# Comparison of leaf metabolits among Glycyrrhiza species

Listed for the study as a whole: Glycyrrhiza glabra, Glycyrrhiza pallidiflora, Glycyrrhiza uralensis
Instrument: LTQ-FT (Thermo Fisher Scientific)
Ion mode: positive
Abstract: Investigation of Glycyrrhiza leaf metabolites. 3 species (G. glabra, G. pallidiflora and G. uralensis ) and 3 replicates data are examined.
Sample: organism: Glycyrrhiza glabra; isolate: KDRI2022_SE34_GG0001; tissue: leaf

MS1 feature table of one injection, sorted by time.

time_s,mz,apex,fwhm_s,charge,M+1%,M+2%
2060,585.122,6.3e4,9,-,-,-
2060,378.025,4.2e4,163,-,-,-
2060,1002.420,2.9e4,9,1,58,-
2060,281.570,2.8e4,9,-,-,-
2060,772.188,2.8e4,11,-,-,-
2060,503.211,2.7e4,6,-,-,-
2062,609.218,5.4e4,8,1,43,-
2062,621.203,5.1e4,10,-,-,-
2062,626.245,4.7e4,8,1,48,-
2062,811.419,3.8e4,62,-,-,-
2062,631.201,3.7e4,8,-,-,-
2062,841.231,3.1e4,12,1,42,-
2064,684.345,5.8e4,8,-,-,-
2064,451.122,5.1e4,6,-,-,-
2064,999.300,4.8e4,8,1,39,-
2064,841.260,4.1e4,12,1,38,-
2064,689.300,3.7e4,8,-,-,-
2064,988.404,3.4e4,10,-,-,-
2066,972.410,6.2e4,8,-,-,-
2066,1058.409,5.9e4,6,-,-,-
2068,535.236,5.5e4,9,-,-,-
2068,1206.533,4.7e4,14,1,63,-
2068,530.281,3.9e4,21,-,-,-
2070,438.234,3.5e4,16,-,-,-
2071,392.228,9.4e4,6,1,21,-
2071,1179.317,7.6e4,8,1,43,-
2071,601.129,7.1e4,8,1,20,-
2071,766.423,6.7e4,6,1,49,-
2071,1371.344,5.5e4,6,1,59,-
2071,289.584,5.3e4,8,2,46,-
2071,309.998,4.6e4,49,-,-,-
2071,1174.362,4.5e4,8,1,57,-
2071,990.347,3.8e4,6,-,-,-
2071,397.184,3.6e4,8,-,-,-
2071,598.145,2.8e4,6,-,-,-
2071,443.189,2.8e4,8,-,-,-
2073,433.113,1.1e5,10,1,24,-
2073,1349.363,1.1e5,6,1,72,30
2073,385.599,8.0e4,8,2,29,-
2073,385.596,7.6e4,8,2,30,-
2073,289.589,6.9e4,10,2,27,-
2073,271.060,6.7e4,8,-,-,-
2073,526.190,6.0e4,5,-,-,-
2073,308.001,5.8e4,20,-,-,-
2073,257.061,5.0e4,8,-,-,-
2073,289.578,4.6e4,10,2,60,-
2073,793.139,4.3e4,10,1,41,-
2073,385.605,4.3e4,8,-,-,-
2073,694.159,3.4e4,8,-,-,-
2073,289.591,2.9e4,8,-,-,-
2074,771.130,6.2e4,8,-,-,-
2074,289.575,5.5e4,6,-,-,-
2074,385.581,4.9e4,6,-,-,-
2074,788.226,4.8e4,8,-,-,-
2074,385.585,3.6e4,12,-,-,-
2074,436.291,3.5e4,6,-,-,-
2074,793.167,3.5e4,13,1,51,-
2074,839.262,3.2e4,10,-,-,-
2074,435.129,2.9e4,6,-,-,-
2074,753.188,2.9e4,18,-,-,-
2076,1088.420,3.5e4,22,1,77,-
2077,655.188,1.4e5,11,-,-,-
2077,531.148,1.1e5,10,1,35,-
2077,526.173,4.2e4,10,-,-,-
2079,801.167,7.0e4,7,1,36,-
2079,1074.404,6.9e4,10,1,54,-
2079,801.195,6.5e4,7,-,-,-
2079,877.314,5.0e4,12,-,-,-
2079,377.157,4.1e4,10,-,-,-
2079,1079.361,4.0e4,10,-,-,-
2081,649.269,5.6e4,10,-,-,-
2081,627.287,5.0e4,7,-,-,-
2081,811.267,3.4e4,9,-,-,-
2084,499.194,1.1e5,8,-,-,-
2084,459.202,8.7e4,6,-,-,-
2084,810.918,8.0e4,22,1,24,-
2084,665.283,7.8e4,9,-,-,-
2084,297.149,3.8e4,6,-,-,-
2084,853.242,3.4e4,7,-,-,-
2084,494.222,3.0e4,9,-,-,-
2086,1135.555,9.2e4,9,1,62,-
2086,679.224,6.0e4,6,-,-,-
2086,478.265,3.5e4,9,-,-,-
2086,479.155,3.0e4,7,-,-,-
2087,652.224,7.1e4,8,-,-,-
2087,1071.394,3.9e4,19,1,73,31
2087,1028.455,2.9e4,12,-,-,-
2089,377.042,3.7e4,9,-,-,-
2089,770.346,3.4e4,7,-,-,-
2089,1160.402,3.2e4,7,-,-,-
2089,775.302,3.2e4,4,-,-,-
2089,659.195,2.8e4,7,-,-,-
2089,628.318,2.6e4,15,-,-,-
2089,454.229,2.6e4,7,-,-,-
2090,235.181,1.3e5,46,-,-,-
2090,1353.633,1.1e5,7,1,84,-
2090,463.123,4.2e4,7,-,-,-
2090,633.274,3.8e4,15,-,-,-
2090,634.216,3.3e4,7,-,-,-
2090,459.184,2.6e4,7,-,-,-
2092,327.586,7.6e4,6,2,44,-
2092,327.594,5.7e4,8,2,33,-
2092,677.139,5.3e4,8,1,44,-
2092,677.158,3.6e4,4,-,-,-
2093,308.001,6.2e4,35,-,-,-
2093,461.237,4.2e4,6,-,-,-
2093,328.095,3.9e4,8,-,-,-
2093,895.249,3.4e4,8,-,-,-
2093,379.039,3.2e4,50,-,-,-
2095,589.192,6.9e4,15,-,-,-
2095,503.119,3.2e4,12,-,-,-
2096,457.111,1.1e5,7,-,-,-
2096,557.091,8.4e4,6,-,-,-
2096,312.090,6.6e4,10,-,-,-
2096,457.206,6.6e4,6,1,43,-
2096,624.229,6.2e4,10,-,-,-
2096,452.156,4.5e4,6,-,-,-
2096,629.185,4.2e4,9,-,-,-
2096,435.116,2.9e4,6,-,-,-
2098,1119.560,9.9e4,7,1,53,-
2098,607.203,4.0e4,9,-,-,-
2098,965.270,3.4e4,6,-,-,-
2098,263.090,2.8e4,9,-,-,-
2099,457.207,1.1e5,6,1,26,-
2099,1121.577,1.1e5,10,1,47,-
2099,263.096,5.0e4,11,-,-,-
2099,254.578,4.6e4,6,-,-,-
2099,479.189,4.2e4,7,-,-,-
2099,263.598,3.3e4,10,-,-,-
2101,563.140,1.2e5,9,-,-,-
2101,263.091,5.1e4,7,2,45,-
2101,254.585,4.4e4,10,-,-,-
2101,261.112,4.2e4,8,-,-,-
2101,254.582,4.0e4,10,-,-,-
2102,757.220,1.3e5,7,1,29,-
2102,1034.281,1.0e5,8,1,53,-
2102,531.128,8.8e4,11,1,33,-
2102,1039.236,7.1e4,7,1,53,-
2102,380.032,6.8e4,7,-,-,-
2102,491.155,6.7e4,7,-,-,-
2102,473.144,6.3e4,8,-,-,-
2102,535.145,5.7e4,7,-,-,-
2102,1017.257,5.0e4,7,1,47,-
2102,528.139,4.8e4,8,2,63,-
2102,1017.298,4.6e4,6,-,-,-
2102,263.098,4.4e4,8,-,-,-
2102,782.219,4.3e4,8,-,-,-
2102,263.100,3.7e4,6,-,-,-
2102,757.181,2.8e4,7,-,-,-
2103,445.204,1.3e5,4,1,23,-
2103,953.364,1.2e5,7,1,44,-
2103,463.124,7.9e4,7,-,-,-
2103,641.208,7.4e4,6,-,-,-
2103,254.583,7.1e4,11,-,-,-
2103,521.129,6.6e4,16,1,22,-
2103,1117.440,5.0e4,10,1,66,-
2103,948.386,4.8e4,6,-,-,-
2103,948.348,3.9e4,6,1,41,-
2103,751.245,3.6e4,7,-,-,-
2103,263.599,3.2e4,7,-,-,-
2105,440.236,6.0e4,8,-,-,-
2105,663.230,6.0e4,8,-,-,-
2105,867.422,4.9e4,6,-,-,-
2105,477.212,4.4e4,8,-,-,-
2105,423.223,4.1e4,6,-,-,-
2106,461.239,1.3e5,9,1,19,-
2106,478.265,7.4e4,10,-,-,-
2106,483.221,6.9e4,10,1,24,-
2106,1207.575,3.6e4,7,-,-,-
2106,1012.455,2.7e4,15,-,-,-
2108,1237.622,9.4e4,8,1,77,-
2108,309.998,5.3e4,25,-,-,-
2108,465.103,5.0e4,41,-,-,-
2108,1118.319,4.2e4,8,-,-,-
2108,989.496,3.5e4,9,-,-,-
2108,1044.454,2.7e4,8,-,-,-
2108,1026.470,2.5e4,8,-,-,-
2110,761.266,2.8e4,11,-,-,-
2112,583.180,1.2e5,9,1,20,-
2112,531.171,1.2e5,7,-,-,-
2112,565.119,7.3e4,7,-,-,-
2112,605.185,7.2e4,7,-,-,-
2112,513.161,5.7e4,7,-,-,-
2112,548.178,5.6e4,9,1,23,-
2112,422.127,4.3e4,7,-,-,-
2112,548.190,3.8e4,7,-,-,-
2112,291.602,3.8e4,5,-,-,-
2112,419.098,3.6e4,7,-,-,-
2112,291.595,3.2e4,5,-,-,-
2113,553.133,3.2e4,9,-,-,-
2115,753.262,8.0e4,6,-,-,-
2115,810.918,6.6e4,25,-,-,-
2115,529.301,4.7e4,8,-,-,-
2115,1089.550,4.4e4,6,-,-,-
2115,547.312,4.0e4,9,-,-,-
2115,503.119,3.3e4,8,-,-,-
2115,469.354,2.6e4,16,-,-,-
2117,565.322,8.3e4,11,1,30,-
2117,587.295,4.0e4,11,-,-,-
2117,582.326,3.2e4,9,-,-,-
